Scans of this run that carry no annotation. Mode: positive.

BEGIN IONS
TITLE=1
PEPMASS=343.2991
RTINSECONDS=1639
80.9482 38
81.0692 38
84.9595 37
91.0535 116
164.9835 33
188.9219 35
195.1144 30
240.2328 999
241.2353 142
277.9831 36
END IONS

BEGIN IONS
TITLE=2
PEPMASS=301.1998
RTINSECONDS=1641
69.0687 60
84.9599 140
90.9772 107
91.0545 59
115.0401 57
122.0826 59
206.0341 78
212.2377 61
263.0992 64
301.1985 999
END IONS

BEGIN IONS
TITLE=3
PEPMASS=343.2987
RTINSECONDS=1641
91.0547 179
95.0854 34
131.0016 36
134.9185 35
212.0779 48
240.2323 999
241.2354 143
247.0962 42
252.9862 39
341.2325 48
END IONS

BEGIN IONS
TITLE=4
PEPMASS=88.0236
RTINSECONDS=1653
55.9812 159
56.9647 223
59.0354 137
65.9646 146
70.0646 304
72.9370 999
73.9368 150
80.9420 111
81.9374 390
82.9809 339
END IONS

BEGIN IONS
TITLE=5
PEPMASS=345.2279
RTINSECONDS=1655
78.9859 74
91.0542 207
98.9755 87
189.0422 82
240.0673 67
240.2326 999
241.2373 160
244.9948 116
264.0120 75
345.2256 771
END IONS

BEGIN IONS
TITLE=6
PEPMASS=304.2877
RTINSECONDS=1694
74.0596 150
131.0021 77
151.0065 122
220.0483 57
256.2653 999
257.2664 214
263.0987 225
283.1157 57
286.2740 103
304.2868 639
END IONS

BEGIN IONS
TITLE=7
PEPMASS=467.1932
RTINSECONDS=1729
236.9926 163
252.9161 156
262.9234 154
275.0390 191
276.9450 130
279.0936 233
317.0868 999
318.0917 293
343.1735 334
371.1970 136
END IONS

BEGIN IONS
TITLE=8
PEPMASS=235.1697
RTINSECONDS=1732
58.9602 585
76.9709 138
84.0105 120
84.9606 116
97.9912 147
99.9875 999
102.0188 149
117.9981 116
120.0307 246
131.0029 211
END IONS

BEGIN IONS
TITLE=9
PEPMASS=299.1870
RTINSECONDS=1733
69.0697 987
85.1022 809
116.0700 619
212.9251 714
223.0000 714
223.0973 654
255.9180 583
256.2638 999
257.2483 725
276.9712 583
END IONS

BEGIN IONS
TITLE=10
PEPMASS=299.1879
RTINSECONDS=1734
67.0537 866
84.9594 999
131.0014 719
158.9258 813
160.9584 666
211.0633 706
234.9604 839
250.8641 679
250.9393 746
257.2691 826
END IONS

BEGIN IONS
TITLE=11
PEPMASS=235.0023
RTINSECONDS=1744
58.9600 569
76.9712 250
84.0097 319
84.9616 140
97.9947 99
99.9876 999
102.0207 342
131.0021 333
131.9982 126
170.9557 99
END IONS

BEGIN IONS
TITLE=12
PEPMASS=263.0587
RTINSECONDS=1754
84.0097 203
84.9592 199
98.9769 144
104.0177 272
131.0019 165
183.0353 941
184.0395 161
185.0520 673
225.0427 999
226.0434 199
END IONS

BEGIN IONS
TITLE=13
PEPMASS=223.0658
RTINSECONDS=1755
84.9597 341
87.0461 91
101.9503 199
155.9757 87
191.0018 335
207.0338 999
208.0339 190
209.0127 486
210.0118 151
211.0089 86
END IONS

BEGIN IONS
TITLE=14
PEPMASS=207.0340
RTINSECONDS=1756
84.9596 999
87.0445 115
103.9822 52
113.9864 99
114.9710 52
121.9940 47
131.0026 50
145.0100 47
178.0321 75
207.0326 135
END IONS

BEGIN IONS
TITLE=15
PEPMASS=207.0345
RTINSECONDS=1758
56.9645 118
84.9601 999
87.0435 81
112.9900 72
113.9868 208
125.9852 129
131.0018 93
149.0120 65
178.0348 78
207.0335 195
END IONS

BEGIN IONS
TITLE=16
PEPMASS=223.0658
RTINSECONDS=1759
73.0461 74
84.9603 101
101.9501 101
191.0015 590
207.0329 999
208.0346 240
209.0125 676
209.0305 131
210.0130 143
211.0109 109
END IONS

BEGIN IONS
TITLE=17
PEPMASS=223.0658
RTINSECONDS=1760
84.9598 93
101.9498 81
191.0021 322
192.0040 61
192.9982 71
207.0327 999
208.0333 132
209.0121 652
209.0293 98
211.0099 83
END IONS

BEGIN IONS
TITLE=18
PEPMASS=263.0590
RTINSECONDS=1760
84.0097 57
104.0176 63
131.0007 70
183.0358 246
184.0416 89
185.0526 237
207.0343 211
218.9848 77
225.0436 999
226.0453 137
END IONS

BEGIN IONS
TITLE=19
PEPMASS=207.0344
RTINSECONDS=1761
84.9597 999
87.0455 126
97.1019 69
102.9699 74
113.9856 67
125.9875 75
131.0016 96
131.9958 73
178.0330 112
191.0009 132
END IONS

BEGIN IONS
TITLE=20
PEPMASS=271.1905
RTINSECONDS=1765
95.0858 139
113.9878 305
117.9990 147
121.1035 170
133.9915 154
197.1003 189
203.0572 145
232.9301 168
259.1055 156
271.1888 999
END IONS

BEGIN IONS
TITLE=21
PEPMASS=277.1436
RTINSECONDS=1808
58.9605 99
99.9872 999
102.0199 91
152.9476 114
201.0456 189
206.9814 103
211.9841 77
213.9248 106
219.0587 118
229.9967 222
END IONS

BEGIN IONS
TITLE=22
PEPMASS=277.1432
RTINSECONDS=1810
58.9606 77
99.9875 999
118.0007 79
152.9487 84
170.9606 63
193.9752 164
193.9973 80
201.0484 186
211.9857 220
219.0540 79
END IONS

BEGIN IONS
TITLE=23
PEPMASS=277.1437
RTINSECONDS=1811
58.9608 122
99.9876 999
117.9985 147
152.9485 140
193.9754 193
195.9120 106
201.0479 461
213.9213 234
219.0584 153
229.9952 230
END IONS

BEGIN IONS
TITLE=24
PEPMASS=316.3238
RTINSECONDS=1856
71.0851 221
88.0772 151
191.9474 122
213.0469 170
225.0551 285
226.0612 149
226.0753 172
270.2770 147
293.0896 136
316.3207 999
END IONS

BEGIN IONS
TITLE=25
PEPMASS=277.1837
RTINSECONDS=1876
58.9603 162
99.9870 999
117.9978 85
193.9751 230
206.9780 80
211.9851 101
213.9233 115
229.9959 167
235.1710 115
236.1752 82
END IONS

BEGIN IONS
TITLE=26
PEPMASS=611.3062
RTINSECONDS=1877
213.1126 452
227.1313 331
299.0604 139
385.1701 214
423.1970 514
424.1891 112
437.2148 362
441.1965 225
442.2047 163
611.3098 999
END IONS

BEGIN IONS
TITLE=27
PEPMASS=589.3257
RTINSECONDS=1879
109.1027 239
125.0966 328
189.1150 241
213.1111 979
227.1289 999
228.1321 229
245.1392 249
383.2057 678
397.2246 610
401.2170 713
END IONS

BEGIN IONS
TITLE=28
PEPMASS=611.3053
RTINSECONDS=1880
197.0820 179
213.1119 199
227.1290 323
340.9831 155
423.1943 470
424.2001 224
425.1818 193
437.2060 405
438.2198 157
611.3040 999
END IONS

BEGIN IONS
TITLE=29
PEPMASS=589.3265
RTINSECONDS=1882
213.1113 284
227.1276 999
245.1409 139
365.1969 125
383.2081 462
397.2232 310
398.2281 112
402.2165 136
415.2344 173
571.3090 99
END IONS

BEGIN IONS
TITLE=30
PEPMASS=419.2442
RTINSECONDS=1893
83.0852 146
98.9767 148
240.9266 110
276.9536 140
282.0205 135
285.0470 129
295.1987 160
313.2042 246
341.2379 104
419.2408 999
END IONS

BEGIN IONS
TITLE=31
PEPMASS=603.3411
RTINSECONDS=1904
171.1020 106
189.1133 138
227.1291 999
228.1309 179
245.1404 244
397.2228 633
398.2230 93
415.2373 285
472.9955 94
567.3227 225
END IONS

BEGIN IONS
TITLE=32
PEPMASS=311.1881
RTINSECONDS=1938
113.9865 234
117.9985 146
150.0080 81
153.0540 82
155.0128 123
191.1082 132
209.1176 999
210.1223 131
237.1160 122
238.1171 114
END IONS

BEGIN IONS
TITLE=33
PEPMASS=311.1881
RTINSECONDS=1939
91.0520 47
113.9874 156
117.9970 67
131.0010 45
131.9978 48
133.0353 44
153.0561 70
209.1184 999
210.1225 90
237.1123 165
END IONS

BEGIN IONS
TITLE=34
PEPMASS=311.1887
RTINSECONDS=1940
84.9598 105
113.9872 227
131.9976 147
155.0136 67
209.1183 999
210.1200 95
237.1122 521
245.0686 65
248.0063 62
311.1888 62
END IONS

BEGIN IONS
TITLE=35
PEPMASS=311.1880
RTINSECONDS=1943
113.9863 230
117.9977 57
173.0225 63
182.9981 60
191.1050 58
209.1186 999
210.1213 244
229.9954 128
237.1135 238
248.9022 63
END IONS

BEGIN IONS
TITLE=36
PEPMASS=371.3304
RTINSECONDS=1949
90.0920 21
210.9712 32
232.9683 22
245.0695 37
268.2646 999
269.1879 21
269.2686 154
282.2812 108
295.1959 25
324.3272 23
END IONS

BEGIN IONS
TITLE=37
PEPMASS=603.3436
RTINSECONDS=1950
171.1027 121
189.1147 54
227.1286 999
228.1332 128
245.1387 72
379.2156 94
397.2225 362
398.2279 106
415.2338 362
416.2354 94
END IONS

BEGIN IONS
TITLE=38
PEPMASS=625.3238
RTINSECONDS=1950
211.0937 141
227.1291 512
285.1199 94
299.2582 67
381.1776 226
383.1737 64
437.2142 714
438.2154 126
455.2148 103
625.3227 999
END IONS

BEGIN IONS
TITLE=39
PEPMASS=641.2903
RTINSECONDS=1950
227.1289 966
228.1312 295
245.0718 165
263.0809 266
313.2763 130
453.1814 999
454.1835 471
471.1906 420
472.1951 133
641.2869 735
END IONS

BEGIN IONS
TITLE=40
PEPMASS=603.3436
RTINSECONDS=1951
125.0965 97
171.1018 115
189.1130 90
227.1287 999
228.1322 81
245.1404 90
379.2121 116
397.2225 439
398.2278 115
415.2339 430
END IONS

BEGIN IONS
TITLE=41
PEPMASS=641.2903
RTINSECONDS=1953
227.1284 523
228.1302 74
245.0713 113
301.0962 90
313.2762 58
397.1532 105
453.1813 999
454.1837 271
471.1938 199
641.2855 305
END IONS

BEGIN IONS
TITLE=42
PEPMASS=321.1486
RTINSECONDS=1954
111.0795 163
125.0978 191
206.0361 328
209.0506 194
225.0550 222
227.0603 638
245.0712 999
263.0823 462
301.0997 148
319.2272 184
END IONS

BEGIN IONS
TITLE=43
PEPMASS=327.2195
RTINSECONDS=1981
84.9595 92
91.0553 131
98.9849 999
113.9869 114
131.0020 89
150.0078 93
214.9915 121
259.0862 112
263.9045 144
325.3208 198
END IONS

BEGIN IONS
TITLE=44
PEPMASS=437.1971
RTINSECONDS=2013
90.9754 110
174.9732 79
193.9957 94
316.8879 91
318.8841 82
323.9251 111
341.2357 126
389.1619 104
409.2798 82
437.1949 999
END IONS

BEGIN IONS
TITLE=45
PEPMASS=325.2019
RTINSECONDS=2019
69.0704 999
71.0850 659
83.0853 507
109.0653 727
186.2216 659
265.1462 590
281.9536 469
284.2982 856
301.1303 530
325.1993 598
END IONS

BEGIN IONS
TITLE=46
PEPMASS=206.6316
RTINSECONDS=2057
84.9595 999
87.0616 56
98.9753 153
102.9706 83
131.0027 55
140.0217 89
149.0108 119
149.0587 53
162.1294 55
181.0334 53
END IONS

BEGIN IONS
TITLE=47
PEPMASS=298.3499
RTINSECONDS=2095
83.0846 82
84.9608 130
109.1014 61
184.9783 63
189.1267 55
218.0269 103
253.9652 68
256.2632 133
257.2483 92
298.3476 999
END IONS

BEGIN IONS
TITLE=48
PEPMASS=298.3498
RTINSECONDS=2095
71.0870 37
81.0698 76
83.0852 50
91.0540 44
99.0449 41
159.0430 40
186.2233 62
256.2666 59
259.0845 36
298.3480 999
END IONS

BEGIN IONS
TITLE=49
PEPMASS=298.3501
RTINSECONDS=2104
74.0962 27
81.0709 37
83.0852 54
84.9602 49
95.0870 30
186.2222 47
197.1333 24
214.9164 30
258.1079 24
298.3477 999
END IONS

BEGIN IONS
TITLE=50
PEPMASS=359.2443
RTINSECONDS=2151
62.9897 104
69.0700 121
85.1019 70
90.9771 68
91.0546 125
123.0800 83
226.0136 71
317.0411 71
331.2175 74
359.2409 999
END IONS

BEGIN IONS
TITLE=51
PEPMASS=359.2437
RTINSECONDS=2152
62.9891 78
71.0850 67
77.0053 98
78.9838 104
91.0536 62
103.0209 67
115.0586 87
119.0523 69
273.1458 69
359.2413 999
END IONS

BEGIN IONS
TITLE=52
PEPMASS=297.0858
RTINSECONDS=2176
73.0466 224
225.0433 127
265.0210 328
266.0229 127
267.0009 185
281.0524 288
283.0315 999
284.0321 320
285.0286 128
295.0732 105
END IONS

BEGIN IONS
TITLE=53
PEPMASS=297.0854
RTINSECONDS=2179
73.0466 89
217.0253 98
225.0431 106
265.0218 291
266.0206 86
267.0005 205
281.0523 438
283.0312 999
284.0305 213
285.0298 90
END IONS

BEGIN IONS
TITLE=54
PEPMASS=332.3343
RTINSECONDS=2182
91.0545 763
92.0575 100
149.0605 117
223.0636 189
227.0196 107
240.2704 999
241.2723 213
299.0655 114
300.0627 102
332.3327 916
END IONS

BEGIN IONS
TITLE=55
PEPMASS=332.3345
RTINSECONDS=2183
91.0543 416
105.0331 49
197.1343 55
211.0996 61
223.0678 84
225.0435 129
240.2696 763
241.2742 131
247.1217 86
332.3317 999
END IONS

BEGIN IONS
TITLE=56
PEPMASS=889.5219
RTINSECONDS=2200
311.2576 44
313.2748 999
314.2793 199
315.2791 43
325.2748 999
326.2794 156
327.2804 24
449.2662 29
563.5114 35
564.5056 21
END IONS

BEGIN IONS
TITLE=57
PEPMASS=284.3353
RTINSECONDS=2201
60.0800 52
80.9466 96
85.1019 69
95.0858 84
103.0751 63
109.1010 68
111.1190 72
199.9254 85
225.1299 62
284.3320 999
END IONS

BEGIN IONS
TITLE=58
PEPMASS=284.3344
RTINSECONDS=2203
69.0696 53
80.9502 117
81.0715 75
95.0854 78
100.0764 63
131.0016 76
151.0091 66
245.0910 64
282.0129 71
284.3321 999
END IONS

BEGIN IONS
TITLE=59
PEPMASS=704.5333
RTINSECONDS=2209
95.0856 76
233.2272 59
239.2393 141
251.2359 51
313.2733 56
563.5065 999
564.5116 517
565.5161 195
566.5234 67
567.5289 55
END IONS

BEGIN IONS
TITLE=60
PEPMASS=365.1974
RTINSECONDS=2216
90.9780 180
93.0703 118
188.9182 142
231.0530 116
242.0443 140
257.0680 122
324.3281 124
343.0315 200
344.0354 145
365.1937 999
END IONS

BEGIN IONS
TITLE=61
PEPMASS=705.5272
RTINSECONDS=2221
233.2267 56
239.2380 136
251.2379 51
294.2791 60
295.2863 66
313.2751 47
563.5058 999
564.5093 514
565.5116 156
566.5228 70
END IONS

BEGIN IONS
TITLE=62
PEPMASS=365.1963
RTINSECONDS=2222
57.0698 144
69.0703 133
230.0429 187
231.0554 124
275.0789 216
343.0298 246
345.0327 191
353.0287 157
363.2171 213
365.1964 999
END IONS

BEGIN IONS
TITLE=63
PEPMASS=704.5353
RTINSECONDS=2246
81.0703 71
233.2284 50
239.2381 166
240.2409 58
325.2741 66
326.2784 53
563.5055 999
564.5089 504
565.5154 169
566.5186 54
END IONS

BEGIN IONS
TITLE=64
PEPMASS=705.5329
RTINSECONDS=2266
81.0699 70
123.1172 47
233.2279 89
239.2375 176
294.2801 50
313.2732 44
563.5056 999
564.5101 684
565.5159 308
566.5233 126
END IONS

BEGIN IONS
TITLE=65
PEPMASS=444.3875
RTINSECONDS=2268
84.0808 85
179.0871 63
213.1649 68
255.0981 63
327.2911 71
387.2326 75
394.8932 72
398.1858 67
419.2670 79
444.3853 999
END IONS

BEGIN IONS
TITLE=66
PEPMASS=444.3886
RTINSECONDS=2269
91.0543 74
95.0478 59
109.0640 58
181.0867 58
201.1705 58
241.0094 65
309.2788 63
357.1463 97
367.3366 60
444.3849 999
END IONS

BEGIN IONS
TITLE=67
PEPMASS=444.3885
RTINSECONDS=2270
71.0852 87
73.0284 109
95.0861 121
97.1003 71
107.9669 150
123.1179 86
194.1161 107
215.0927 80
333.0872 90
444.3853 999
END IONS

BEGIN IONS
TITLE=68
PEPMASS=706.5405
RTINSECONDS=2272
95.0863 80
234.2308 56
239.2390 108
251.2392 56
294.2809 55
563.5056 999
564.5109 872
565.5148 295
566.5206 95
567.5273 55
END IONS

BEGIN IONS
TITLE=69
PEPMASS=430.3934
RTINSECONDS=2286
90.9784 45
135.1170 45
214.1692 41
311.2950 999
312.2985 227
313.0916 37
341.1315 45
343.1294 51
371.1619 45
430.3929 46
END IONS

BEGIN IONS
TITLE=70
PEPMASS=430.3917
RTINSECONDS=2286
90.9772 64
91.0551 32
227.1273 32
311.2961 999
312.2995 257
313.3050 34
341.1324 50
371.2307 33
413.3799 42
430.3905 43
END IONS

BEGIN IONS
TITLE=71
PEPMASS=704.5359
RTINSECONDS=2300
83.0855 89
233.2266 104
239.2374 150
251.2377 64
294.2811 74
313.2755 73
563.5071 999
564.5098 625
565.5186 195
566.5233 91
END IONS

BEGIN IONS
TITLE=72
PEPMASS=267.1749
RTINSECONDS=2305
85.1017 82
98.9847 999
195.1226 61
199.0489 36
231.0741 43
241.0950 38
245.0853 39
255.1091 55
259.1049 98
265.1051 34
END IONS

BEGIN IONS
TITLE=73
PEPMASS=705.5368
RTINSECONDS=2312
95.0862 47
109.1006 54
233.2273 67
239.2379 126
313.2754 40
325.2743 46
563.5052 999
564.5101 732
565.5174 306
566.5195 65
END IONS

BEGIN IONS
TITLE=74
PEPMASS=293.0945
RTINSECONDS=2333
67.0555 65
93.0575 72
115.9639 80
117.9980 87
217.0252 180
233.0711 206
234.0816 128
261.0643 101
262.0754 999
263.0778 180
END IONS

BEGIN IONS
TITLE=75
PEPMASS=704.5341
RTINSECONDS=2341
95.0861 44
239.2385 167
251.2381 66
294.2816 94
313.2754 74
325.2757 62
563.5056 999
564.5106 615
565.5147 242
566.5203 77
END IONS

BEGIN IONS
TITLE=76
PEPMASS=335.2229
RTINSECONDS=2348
64.9779 66
80.9483 85
81.0700 78
82.9451 57
95.0860 92
277.1424 68
308.9026 128
333.1611 62
333.3369 77
335.2211 999
END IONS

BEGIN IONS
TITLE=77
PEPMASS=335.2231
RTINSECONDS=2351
69.0702 70
80.9491 100
135.0035 73
200.8916 73
203.1447 55
277.1419 89
318.2103 59
332.2154 58
333.2017 68
335.2211 999
END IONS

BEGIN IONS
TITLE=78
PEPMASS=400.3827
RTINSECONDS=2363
116.0530 80
283.2651 116
284.2670 32
296.2979 62
310.3112 33
311.2947 999
312.2985 296
315.1920 41
343.1320 46
400.3817 43
END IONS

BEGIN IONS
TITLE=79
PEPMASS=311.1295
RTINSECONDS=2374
69.0707 281
90.9760 201
142.9401 999
179.1061 194
187.1113 205
209.1196 262
229.0354 194
263.1640 205
309.1287 292
311.1309 228
END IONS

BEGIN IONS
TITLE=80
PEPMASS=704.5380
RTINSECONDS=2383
81.0703 51
239.2384 193
295.2838 49
311.1265 46
313.2756 48
325.2742 97
563.5062 999
564.5121 583
565.5146 240
566.5203 86
END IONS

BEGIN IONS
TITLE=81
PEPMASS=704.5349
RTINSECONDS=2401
95.0854 58
233.2271 62
239.2385 139
251.2369 68
294.2806 73
313.2736 61
563.5054 999
564.5099 624
565.5139 277
566.5237 88
END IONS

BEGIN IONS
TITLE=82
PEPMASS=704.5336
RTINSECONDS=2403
81.0701 47
233.2274 44
239.2383 178
251.2379 43
294.2790 51
313.2768 58
563.5059 999
564.5104 604
565.5164 204
566.5233 61
END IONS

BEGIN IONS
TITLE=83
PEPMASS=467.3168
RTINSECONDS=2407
83.0855 186
135.1162 175
235.9824 111
236.9624 180
242.9250 113
275.1261 131
311.2651 166
363.1888 124
464.3508 118
467.3162 999
END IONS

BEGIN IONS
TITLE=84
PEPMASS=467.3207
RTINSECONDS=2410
64.9775 146
85.1015 130
95.0859 202
107.9659 137
185.0121 144
215.0331 115
257.1406 109
308.9453 141
343.1318 150
467.3170 999
END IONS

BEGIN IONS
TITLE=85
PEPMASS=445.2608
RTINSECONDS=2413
80.9479 167
115.0207 144
143.0185 204
175.0433 135
199.0744 208
199.1663 126
301.1387 167
333.1324 281
443.3357 291
445.2553 999
END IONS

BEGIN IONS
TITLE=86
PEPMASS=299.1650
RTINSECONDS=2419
67.0534 521
69.0706 712
74.0961 565
81.0691 999
83.0859 617
87.0257 590
116.0520 608
215.8892 504
233.9006 617
299.1614 747
END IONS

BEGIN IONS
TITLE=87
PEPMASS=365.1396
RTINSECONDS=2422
80.9481 201
184.8898 198
196.8652 104
203.0541 203
230.0426 150
257.0659 147
275.0775 320
343.0327 999
345.0322 111
363.2185 162
END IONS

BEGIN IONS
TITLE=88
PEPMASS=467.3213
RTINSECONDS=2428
67.0540 95
83.0852 133
119.0853 91
184.8891 110
200.8652 93
252.9205 102
343.1402 113
368.3553 133
395.3728 106
467.3203 999
END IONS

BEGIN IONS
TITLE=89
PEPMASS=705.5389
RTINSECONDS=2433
233.2252 40
239.2379 168
240.2440 45
294.2804 76
313.2753 79
325.2740 54
563.5052 999
564.5109 727
565.5157 260
566.5199 76
END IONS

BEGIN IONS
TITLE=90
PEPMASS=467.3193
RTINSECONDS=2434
71.0852 120
80.9478 105
213.1614 104
246.0702 129
249.9965 101
311.2934 96
343.1336 191
368.3557 117
465.2328 92
467.3179 999
END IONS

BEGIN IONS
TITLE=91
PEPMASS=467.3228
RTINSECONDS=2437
81.0718 82
171.0274 67
174.9195 70
183.1158 92
206.0924 66
233.1479 84
311.2961 92
331.1891 95
368.3522 152
467.3188 999
END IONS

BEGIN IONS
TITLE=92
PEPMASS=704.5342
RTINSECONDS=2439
95.0858 51
239.2379 201
240.2416 44
294.2821 63
313.2752 52
325.2745 83
563.5059 999
564.5101 632
565.5151 274
566.5231 123
END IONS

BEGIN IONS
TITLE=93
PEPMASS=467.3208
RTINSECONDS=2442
85.1019 106
96.9215 122
184.8905 195
191.1049 126
330.0915 113
343.1295 109
369.3568 104
385.1805 132
465.3174 113
467.3179 999
END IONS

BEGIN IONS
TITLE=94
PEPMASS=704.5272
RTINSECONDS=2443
95.0864 62
239.2380 139
251.2382 45
294.2823 52
313.2736 54
325.2760 51
563.5048 999
564.5101 660
565.5162 203
566.5207 109
END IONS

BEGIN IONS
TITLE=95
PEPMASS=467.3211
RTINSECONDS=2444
165.1136 79
221.9661 96
252.8811 73
273.1090 72
281.8980 74
317.0869 110
385.1781 106
403.2076 84
465.2382 83
467.3177 999
END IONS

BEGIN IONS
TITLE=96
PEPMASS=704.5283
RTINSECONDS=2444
239.2379 130
251.2376 64
282.2778 40
294.2809 57
313.2777 46
325.2728 42
563.5054 999
564.5093 498
565.5142 212
566.5212 116
END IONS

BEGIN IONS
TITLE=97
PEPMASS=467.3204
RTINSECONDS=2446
71.0863 111
80.9478 206
81.0696 143
89.0600 147
101.0594 91
215.1275 93
269.0769 93
301.1755 104
329.1747 89
467.3171 999
END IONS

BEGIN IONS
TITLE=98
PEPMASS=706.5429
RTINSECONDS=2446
81.0701 44
83.0859 55
233.2274 57
239.2380 189
294.2808 100
563.5048 999
564.5092 728
565.5154 294
566.5224 124
567.5281 43
END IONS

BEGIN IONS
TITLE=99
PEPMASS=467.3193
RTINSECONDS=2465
81.0691 117
87.0472 62
173.1333 67
185.0860 69
213.1675 68
237.1487 71
255.0570 83
305.0843 67
351.1561 69
467.3199 999
END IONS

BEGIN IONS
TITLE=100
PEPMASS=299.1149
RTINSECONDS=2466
95.0862 689
123.1172 759
184.8900 949
199.0462 769
215.8909 809
233.9008 999
256.2637 869
256.9151 689
259.1659 729
299.1141 809
END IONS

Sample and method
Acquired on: maXis
This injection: run type: blank
Project: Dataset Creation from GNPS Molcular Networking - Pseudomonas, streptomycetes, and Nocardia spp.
